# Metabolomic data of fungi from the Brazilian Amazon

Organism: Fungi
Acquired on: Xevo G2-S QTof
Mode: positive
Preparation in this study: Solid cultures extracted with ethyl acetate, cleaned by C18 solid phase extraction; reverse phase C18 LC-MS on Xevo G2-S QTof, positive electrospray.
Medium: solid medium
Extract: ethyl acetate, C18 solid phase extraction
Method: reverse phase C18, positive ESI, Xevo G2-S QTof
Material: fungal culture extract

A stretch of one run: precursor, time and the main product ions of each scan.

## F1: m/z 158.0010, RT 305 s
strong (>30%): 106.992
medium (5-30%): 146.067 142.078 136.054 129.069 120.024 119.086 116.060 107.947 105.070

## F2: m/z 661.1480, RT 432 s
strong (>30%): 661.157
medium (5-30%): 640.178 639.174
weak (<5%): 641.180

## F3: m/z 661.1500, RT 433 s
strong (>30%): 661.148
medium (5-30%): 643.137 639.169
weak (<5%): 644.142 640.171 621.158 601.127 589.130 579.149 450.085

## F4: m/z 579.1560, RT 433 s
strong (>30%): 501.120 377.066 151.040 123.044
medium (5-30%): 502.122 487.103 473.121 455.113 389.100 169.051

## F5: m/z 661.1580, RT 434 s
strong (>30%): 661.159 643.152 433.094
medium (5-30%): 644.153 601.136 579.157 561.148 477.084 434.099 123.047

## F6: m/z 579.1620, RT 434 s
strong (>30%): 579.157
weak (<5%): 561.662

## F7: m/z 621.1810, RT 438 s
strong (>30%): 561.138 502.122 501.116 483.107 455.109 377.064 193.049 183.065 151.038 123.044

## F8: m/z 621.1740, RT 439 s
strong (>30%): 590.137 589.134 562.142 561.140 193.048
medium (5-30%): 591.141 571.124 563.146 543.130 501.117

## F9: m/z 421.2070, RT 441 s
strong (>30%): 421.208 353.146
medium (5-30%): 365.146 354.149 321.156 307.141 198.126
weak (<5%): 355.152 353.310 335.136

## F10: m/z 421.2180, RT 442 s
strong (>30%): 307.141 198.126 188.069
medium (5-30%): 353.145 335.134 308.144 256.130 205.095 159.090 130.064
